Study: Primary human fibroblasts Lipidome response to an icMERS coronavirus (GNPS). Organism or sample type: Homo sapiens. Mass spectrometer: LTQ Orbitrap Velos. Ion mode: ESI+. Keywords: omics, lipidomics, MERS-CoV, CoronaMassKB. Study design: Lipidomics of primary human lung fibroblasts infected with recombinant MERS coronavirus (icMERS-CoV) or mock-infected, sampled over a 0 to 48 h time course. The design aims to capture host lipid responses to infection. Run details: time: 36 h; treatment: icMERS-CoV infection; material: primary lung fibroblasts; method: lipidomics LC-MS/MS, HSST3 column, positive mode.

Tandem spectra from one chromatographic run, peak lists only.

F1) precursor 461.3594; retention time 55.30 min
>70% | 289.104 / 303.114
30-70% | 141.087 / 155.118
10-30% | 307.268 / 321.216 / 99.043 / 443.528
<10% | 149.029 / 444.418 / 255.245

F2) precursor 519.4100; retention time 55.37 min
>70% | 503.239 / 501.512 / 281.088
10-30% | 502.543 / 461.529
<10% | 459.251 / 441.446 / 299.113 / 475.423 / 415.207 / 445.405 / 491.586 / 387.213 / 303.254

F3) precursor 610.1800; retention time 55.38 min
>70% | 355.069
30-70% | 285.009
10-30% | 221.083 / 299.061 / 149.044 / 239.094 / 281.050 / 400.983 / 591.660 / 418.994
<10% | 415.035 / 353.396 / 297.334 / 296.330

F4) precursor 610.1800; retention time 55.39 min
>70% | 355.101
<10% | 591.762 / 371.153 / 592.687 / 577.175 / 281.045 / 221.070 / 593.396

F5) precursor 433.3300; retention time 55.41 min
>70% | 98.984
10-30% | 210.949 / 208.952 / 149.023
<10% | 212.946 / 320.919

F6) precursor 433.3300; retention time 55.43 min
>70% | 275.084 / 289.111 / 320.902 / 322.949
30-70% | 141.063 / 415.384 / 127.085
10-30% | 293.192 / 416.289 / 307.208 / 148.977 / 85.105 / 318.971 / 210.905

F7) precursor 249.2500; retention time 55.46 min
>70% | 132.138
30-70% | 118.122

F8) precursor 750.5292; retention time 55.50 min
>70% | 609.606
10-30% | 364.289 / 365.268
<10% | 387.320 / 390.325 / 732.615 / 366.320 / 386.312

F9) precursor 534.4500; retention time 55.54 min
>70% | 364.393 / 210.149
30-70% | 471.578 / 142.134 / 300.367
10-30% | 176.066 / 106.890 / 454.932 / 329.336 / 172.857 / 424.491 / 161.930 / 93.110

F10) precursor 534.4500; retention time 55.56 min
>70% | 516.543 / 517.429
10-30% | 474.500 / 498.429 / 476.460 / 499.396
<10% | 395.443 / 460.539 / 478.496 / 525.432 / 385.401 / 458.318 / 447.517 / 490.563

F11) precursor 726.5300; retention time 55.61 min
>70% | 365.294 / 364.309
30-70% | 366.287 / 362.322 / 708.646
10-30% | 608.760 / 363.310 / 609.880 / 361.285
<10% | 707.670 / 666.570 / 585.681 / 667.669

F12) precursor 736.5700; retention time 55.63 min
>70% | 184.091
10-30% | 185.069 / 378.405 / 186.057
<10% | 718.705 / 612.686 / 719.717 / 359.381

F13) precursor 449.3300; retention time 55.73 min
>70% | 291.206 / 431.470 / 290.257
30-70% | 141.084 / 289.223 / 142.157 / 309.307
10-30% | 433.271 / 308.363 / 100.139 / 143.063
<10% | 408.283 / 371.225 / 432.435

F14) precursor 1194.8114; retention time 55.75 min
>70% | 785.417 / 841.494
30-70% | 729.284 / 731.536 / 897.542
10-30% | 675.495 / 619.424 / 840.867 / 953.585 / 563.339 / 843.717 / 896.838
<10% | 787.698 / 840.112

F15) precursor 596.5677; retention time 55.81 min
>70% | 579.660
10-30% | 578.647 / 538.573 / 561.560
<10% | 537.537 / 577.683 / 340.396 / 534.568 / 495.003 / 560.731 / 563.072 / 550.049 / 536.514 / 551.771

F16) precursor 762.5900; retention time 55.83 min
>70% | 184.014
10-30% | 719.578 / 185.046 / 378.307 / 577.587
<10% | 385.295 / 744.716 / 186.030

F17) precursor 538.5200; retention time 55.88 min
>70% | 417.033 / 301.058 / 299.061
30-70% | 149.044 / 283.048 / 281.050 / 300.061
10-30% | 505.104 / 282.051 / 361.025 / 167.055 / 151.041 / 416.036 / 346.974

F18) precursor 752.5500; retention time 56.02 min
>70% | 391.329 / 365.273 / 734.647 / 392.308
30-70% | 364.291 / 390.313 / 611.654 / 366.281 / 388.334 / 389.359
10-30% | 362.311 / 387.309 / 361.303 / 363.322

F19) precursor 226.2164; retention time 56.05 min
>70% | 167.111
30-70% | 166.100
10-30% | 150.144 / 208.133 / 86.090 / 209.193 / 100.120 / 168.127
<10% | 141.172 / 184.168 / 123.051 / 169.185 / 138.112 / 122.125

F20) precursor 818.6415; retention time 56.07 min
>70% | 184.113
30-70% | 759.651 / 677.735 / 800.798
10-30% | 758.781 / 633.736 / 801.997 / 255.245 / 775.579 / 760.872
<10% | 635.743 / 783.890 / 782.782 / 796.071

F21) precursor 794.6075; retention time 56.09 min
>70% | 184.057
30-70% | 735.597 / 653.699
10-30% | 611.646
<10% | 184.841 / 736.657 / 776.896

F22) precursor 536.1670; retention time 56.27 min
>70% | 299.061
30-70% | 281.050 / 149.044 / 415.035
10-30% | 344.975 / 359.028 / 167.055 / 221.084 / 223.063
<10% | 341.017 / 239.094 / 326.965 / 225.042 / 503.106

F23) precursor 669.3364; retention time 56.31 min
>70% | 295.308 / 652.451
10-30% | 340.056 / 651.746
<10% | 277.309 / 650.762

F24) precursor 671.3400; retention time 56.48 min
>70% | 654.409
30-70% | 653.519 / 295.281
10-30% | 297.367 / 342.071
<10% | 340.125 / 573.678 / 553.763 / 611.682 / 595.363 / 341.200 / 636.403

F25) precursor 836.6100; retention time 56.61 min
>70% | 184.059
30-70% | 651.662
10-30% | 777.712
<10% | 749.649 / 185.087 / 776.754 / 629.640 / 552.366 / 818.767

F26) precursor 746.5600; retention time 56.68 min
>70% | 605.662
10-30% | 184.048 / 604.731
<10% | 603.667

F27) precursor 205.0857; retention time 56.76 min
>70% | 149.119 / 164.024
30-70% | 163.143 / 147.096
10-30% | 113.056 / 149.951 / 177.197 / 121.105 / 109.108 / 164.828 / 122.989 / 178.151
<10% | 194.857

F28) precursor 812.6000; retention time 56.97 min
>70% | 184.073
10-30% | 185.077
<10% | 207.997 / 186.077 / 125.000 / 528.244

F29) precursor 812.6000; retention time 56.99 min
>70% | 184.039
30-70% | 627.662
10-30% | 528.310 / 185.028 / 753.620 / 725.572 / 207.941 / 794.734 / 605.680
<10% | 508.407 / 714.634 / 769.646 / 186.004 / 463.383

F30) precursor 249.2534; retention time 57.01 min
>70% | 132.138
30-70% | 118.122

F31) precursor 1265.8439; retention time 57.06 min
>70% | 783.902 / 1247.297 / 739.790 / 874.123
30-70% | 1061.902 / 1222.154 / 1046.685 / 942.882 / 986.233 / 1249.400 / 606.773 / 1170.986 / 960.644 / 1051.215

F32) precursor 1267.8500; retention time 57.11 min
>70% | 1208.128
30-70% | 1258.817 / 1250.332 / 920.718 / 1245.884 / 839.440 / 1083.617 / 1180.222 / 1236.316 / 556.924 / 1038.260 / 1224.330 / 629.293 / 329.299

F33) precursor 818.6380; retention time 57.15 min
>70% | 677.690 / 775.647
30-70% | 800.864 / 633.787 / 759.643 / 184.079
10-30% | 758.748 / 801.828 / 774.795 / 676.771 / 760.755 / 695.735
<10% | 786.750 / 776.540

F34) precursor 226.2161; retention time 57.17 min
>70% | 167.217
30-70% | 166.140
10-30% | 208.259 / 100.088 / 141.152
<10% | 168.185 / 184.230

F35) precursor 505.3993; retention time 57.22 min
>70% | 283.192 / 497.026 / 488.480
30-70% | 417.252 / 282.170 / 281.161 / 447.244 / 431.333 / 343.230 / 445.514 / 449.499
10-30% | 429.458 / 489.224 / 476.396

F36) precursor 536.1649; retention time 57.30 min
>70% | 299.061
30-70% | 281.051 / 149.045 / 415.036
10-30% | 344.976 / 167.055 / 359.028 / 223.063 / 221.084
<10% | 341.017 / 265.271 / 239.094 / 264.268 / 326.965

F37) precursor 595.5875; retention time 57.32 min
>70% | 299.305 / 282.278 / 502.101
30-70% | 108.044 / 281.295
10-30% | 113.113 / 214.856 / 327.171 / 463.813 / 455.062 / 140.122 / 423.137 / 431.885

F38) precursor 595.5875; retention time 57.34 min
>70% | 537.688
30-70% | 577.668
10-30% | 578.610
<10% | 519.522 / 535.486 / 355.246 / 577.015 / 463.365 / 559.568 / 502.295 / 536.478 / 586.149

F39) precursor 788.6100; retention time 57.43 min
>70% | 184.073
10-30% | 185.076
<10% | 186.077

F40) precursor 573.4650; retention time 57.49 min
>70% | 555.629
30-70% | 556.580 / 441.729 / 554.955
10-30% | 515.583 / 384.389 / 440.856 / 412.443 / 442.739 / 538.412 / 356.351 / 513.457 / 267.238
<10% | 514.610

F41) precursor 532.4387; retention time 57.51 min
>70% | 515.474
10-30% | 514.583
<10% | 346.368 / 332.249 / 474.528 / 345.310 / 183.216 / 331.269 / 473.455 / 350.242 / 291.286

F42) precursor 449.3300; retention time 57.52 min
>70% | 291.263 / 141.170 / 431.438 / 290.150
30-70% | 142.133 / 308.229
10-30% | 309.325 / 432.761 / 289.078 / 391.295 / 389.458 / 407.479
<10% | 419.398 / 305.306

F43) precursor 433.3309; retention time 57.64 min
>70% | 98.984
10-30% | 210.949 / 208.952
<10% | 149.023

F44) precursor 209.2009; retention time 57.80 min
>70% | 191.088
30-70% | 149.064 / 182.225
10-30% | 167.063 / 153.123 / 139.081 / 163.192
<10% | 152.174 / 181.199 / 125.118

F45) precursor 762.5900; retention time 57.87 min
>70% | 184.035
10-30% | 185.031 / 577.596
<10% | 186.023 / 744.834 / 378.296

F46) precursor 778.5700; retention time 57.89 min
>70% | 393.329 / 392.346 / 390.344
30-70% | 394.332 / 760.703 / 386.337
10-30% | 389.353 / 387.352 / 385.322
<10% | 637.724 / 759.987 / 743.877 / 761.754

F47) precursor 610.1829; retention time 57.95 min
>70% | 355.069
10-30% | 285.009 / 221.084 / 299.061 / 149.044 / 239.094 / 281.050 / 400.984 / 415.035
<10% | 418.994 / 167.055 / 344.975 / 266.998

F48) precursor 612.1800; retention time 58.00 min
>70% | 357.067
30-70% | 355.070 / 356.070 / 285.009 / 221.084
10-30% | 149.045 / 287.006 / 299.061 / 239.094 / 301.058 / 402.982 / 286.009 / 223.080 / 417.034

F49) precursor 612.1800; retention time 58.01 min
>70% | 357.163 / 355.207
30-70% | 356.178
<10% | 579.212 / 373.166 / 221.152 / 283.160 / 281.126 / 595.280 / 371.164 / 372.157 / 282.140

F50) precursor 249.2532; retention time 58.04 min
>70% | 132.138
30-70% | 118.122

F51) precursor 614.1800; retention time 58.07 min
>70% | 357.066
30-70% | 359.064 / 358.067
10-30% | 356.069 / 287.006 / 301.058 / 223.080 / 221.083 / 355.069 / 149.044 / 285.009 / 241.091 / 239.094 / 151.041

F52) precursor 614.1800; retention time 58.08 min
>70% | 357.145
30-70% | 359.130 / 358.142 / 356.157
10-30% | 355.172 / 581.252
<10% | 597.367 / 373.168 / 283.107 / 223.151 / 375.201 / 221.129

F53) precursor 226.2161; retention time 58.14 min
>70% | 166.065
30-70% | 208.177 / 86.108 / 141.129
10-30% | 150.093 / 209.229
<10% | 168.156 / 184.148 / 180.180 / 169.105 / 123.164 / 155.172 / 154.146 / 152.043

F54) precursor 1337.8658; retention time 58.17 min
>70% | 1276.305 / 1078.055 / 970.946 / 1320.271
30-70% | 1286.177 / 1088.169 / 1108.152 / 1277.596 / 1264.168 / 1048.081 / 1308.706 / 1280.113 / 973.269 / 653.877

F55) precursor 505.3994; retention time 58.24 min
>70% | 487.522
10-30% | 496.718 / 469.478 / 417.236 / 488.509 / 447.310 / 445.364 / 283.175
<10% | 431.451 / 449.540 / 343.101 / 281.138 / 463.495 / 477.536

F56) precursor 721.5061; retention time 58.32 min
>70% | 184.053
10-30% | 579.747 / 703.528 / 580.639
<10% | 704.643 / 185.080 / 685.686 / 661.773 / 663.558

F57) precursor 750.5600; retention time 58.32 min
>70% | 184.073 / 707.497
30-70% | 164.008 / 120.966 / 587.538 / 609.521
10-30% | 185.076 / 387.289 / 441.240 / 361.274 / 359.257
<10% | 607.382 / 145.997 / 186.076

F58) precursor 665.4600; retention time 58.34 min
>70% | 497.270 / 496.267
10-30% | 553.333 / 440.205 / 441.208 / 495.265 / 552.329
<10% | 439.202 / 384.145 / 609.392 / 385.146

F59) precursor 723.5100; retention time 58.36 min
>70% | 664.530
30-70% | 663.527 / 599.658
10-30% | 706.617 / 705.732
<10% | 184.070 / 598.693 / 704.866 / 608.495 / 607.438

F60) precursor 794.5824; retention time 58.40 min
>70% | 653.630
30-70% | 183.996
<10% | 735.680 / 751.654 / 663.480

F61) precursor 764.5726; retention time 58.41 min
>70% | 378.317 / 663.676
30-70% | 746.682 / 579.787 / 184.168 / 387.352
10-30% | 584.811 / 406.383 / 623.645 / 747.866 / 185.220 / 729.666 / 264.333 / 663.049

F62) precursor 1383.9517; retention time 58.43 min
>70% | 1366.266
30-70% | 1100.469 / 1323.956 / 1299.147 / 1341.072 / 972.268 / 761.473 / 797.632 / 1367.711 / 1130.121 / 1349.155 / 735.198 / 846.143 / 1000.019

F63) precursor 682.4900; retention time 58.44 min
>70% | 664.615 / 665.607
10-30% | 311.341 / 537.604 / 584.685 / 647.488 / 674.077 / 663.888 / 624.533 / 623.669 / 608.478
<10% | 562.648 / 324.175 / 622.286

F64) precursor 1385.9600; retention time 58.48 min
>70% | 1368.524 / 1184.265 / 1067.120
30-70% | 1326.472 / 912.022 / 922.002 / 1021.065 / 1301.143 / 477.297 / 1352.644 / 1156.174 / 1140.724 / 1021.973 / 1211.919

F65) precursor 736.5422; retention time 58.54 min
>70% | 184.073
30-70% | 551.326
10-30% | 185.076 / 607.390 / 495.262 / 294.314 / 295.318
<10% | 186.077 / 663.449

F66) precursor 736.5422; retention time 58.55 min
>70% | 663.546
10-30% | 184.029
<10% | 607.488 / 701.677 / 664.338 / 719.693 / 294.307 / 185.060 / 295.348 / 718.704

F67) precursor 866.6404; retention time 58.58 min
>70% | 184.073
10-30% | 146.981 / 327.064 / 598.548 / 495.250 / 185.076 / 383.132
<10% | 781.498 / 106.888 / 193.176 / 506.374 / 709.546 / 769.930 / 160.100

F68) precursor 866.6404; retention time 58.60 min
>70% | 808.760 / 781.710
30-70% | 848.774 / 849.840 / 806.749
10-30% | 681.794 / 779.674 / 204.178 / 830.681 / 807.845 / 803.664 / 563.526 / 821.313 / 651.632

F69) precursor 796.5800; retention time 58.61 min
>70% | 655.699
10-30% | 737.665
<10% | 613.728

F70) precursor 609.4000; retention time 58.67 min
>70% | 497.270
30-70% | 553.333 / 496.267
10-30% | 552.330 / 441.207
<10% | 609.403 / 440.205 / 310.309 / 371.362 / 343.331 / 282.278 / 495.263 / 353.352 / 591.583

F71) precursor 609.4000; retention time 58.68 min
>70% | 553.400
10-30% | 552.460 / 355.072 / 591.712
<10% | 497.345 / 554.057 / 496.446

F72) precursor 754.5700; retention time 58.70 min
>70% | 613.647 / 393.341
30-70% | 392.349 / 394.340 / 736.700
10-30% | 362.331 / 695.677 / 361.392 / 363.325
<10% | 614.283 / 390.348 / 637.732 / 711.608

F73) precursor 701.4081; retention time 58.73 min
>70% | 683.712
30-70% | 682.745
10-30% | 643.765 / 665.831 / 602.726 / 641.707 / 684.645 / 642.891
<10% | 431.425 / 657.867 / 603.733 / 685.701 / 441.406 / 537.937

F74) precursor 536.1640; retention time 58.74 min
>70% | 299.061
30-70% | 281.050 / 149.044 / 415.035
10-30% | 344.975 / 359.028 / 167.055 / 221.084
<10% | 223.063 / 341.017 / 239.094 / 326.964 / 225.042

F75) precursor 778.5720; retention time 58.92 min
>70% | 392.318
30-70% | 387.340
10-30% | 760.666
<10% | 637.622

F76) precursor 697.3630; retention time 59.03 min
>70% | 323.376 / 680.332
10-30% | 340.060 / 305.325
<10% | 678.935 / 599.674

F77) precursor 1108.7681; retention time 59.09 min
>70% | 1091.000
30-70% | 1047.293 / 1103.590 / 788.524 / 964.880
10-30% | 796.707 / 978.987 / 357.046 / 1029.528 / 1073.291 / 643.835 / 801.752 / 627.087 / 1049.931

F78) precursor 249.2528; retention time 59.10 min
>70% | 132.138
30-70% | 118.122

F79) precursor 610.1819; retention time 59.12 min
>70% | 356.069 / 355.069
10-30% | 285.009 / 221.084 / 286.009 / 149.044 / 299.061 / 239.094 / 283.262 / 300.061 / 222.084 / 281.050 / 401.984 / 416.036

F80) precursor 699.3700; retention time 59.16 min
>70% | 682.530
30-70% | 681.796
10-30% | 325.387 / 305.290 / 680.768 / 601.653 / 342.059
<10% | 341.170 / 579.653 / 340.106 / 600.975 / 641.833 / 581.104 / 523.039

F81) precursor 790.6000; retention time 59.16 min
>70% | 184.073
10-30% | 185.076
<10% | 186.077 / 264.268 / 262.252 / 506.261

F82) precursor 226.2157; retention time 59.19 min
>70% | 167.110
30-70% | 166.080 / 208.146
10-30% | 141.057 / 209.134 / 150.118
<10% | 167.989 / 193.221 / 155.191 / 184.202 / 123.137 / 169.159 / 180.181 / 190.144

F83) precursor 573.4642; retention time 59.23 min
>70% | 555.476
30-70% | 556.563
10-30% | 515.398 / 529.557 / 513.512 / 564.524 / 455.505
<10% | 527.574 / 497.356 / 514.327 / 443.326 / 538.588 / 565.253 / 383.278

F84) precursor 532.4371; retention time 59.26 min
>70% | 515.552
30-70% | 514.479
10-30% | 346.359 / 345.269
<10% | 474.349 / 274.254 / 497.461 / 473.326 / 263.190 / 151.170 / 445.536 / 489.455 / 420.358 / 457.415

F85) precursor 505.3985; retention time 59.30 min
>70% | 487.429
10-30% | 496.966 / 488.452 / 447.525 / 351.417 / 283.048 / 469.476 / 431.467
<10% | 445.526 / 343.089 / 461.398 / 357.253 / 285.227 / 417.151

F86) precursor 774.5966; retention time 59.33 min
>70% | 184.049
30-70% | 731.620 / 633.694
10-30% | 650.733 / 756.858
<10% | 756.111 / 184.893 / 651.695 / 757.756 / 714.820 / 414.322

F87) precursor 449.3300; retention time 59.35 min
>70% | 290.272 / 431.408 / 291.183 / 141.116
30-70% | 289.146 / 142.107
10-30% | 433.315 / 309.276 / 308.296 / 432.658 / 143.073 / 413.439 / 389.368 / 403.426

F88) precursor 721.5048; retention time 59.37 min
>70% | 184.062
10-30% | 703.792 / 580.725
<10% | 579.730 / 702.696 / 704.810 / 185.102 / 661.539 / 597.666

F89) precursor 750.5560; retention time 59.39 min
>70% | 184.072
10-30% | 185.076 / 186.077 / 164.007 / 707.494 / 387.290
<10% | 120.966 / 146.981 / 626.527 / 626.555 / 587.523 / 551.335 / 141.123 / 495.257

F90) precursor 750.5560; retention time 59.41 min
>70% | 732.605 / 707.698 / 609.734 / 663.588 / 626.742
30-70% | 392.362 / 607.654 / 364.342 / 387.442 / 184.056 / 390.434
10-30% | 608.793 / 733.675 / 690.722

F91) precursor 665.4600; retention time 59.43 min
>70% | 497.270 / 496.267
30-70% | 440.205 / 441.208
10-30% | 553.333 / 552.330 / 495.264 / 439.202 / 352.392
<10% | 384.143 / 609.397 / 385.145 / 219.174 / 383.139
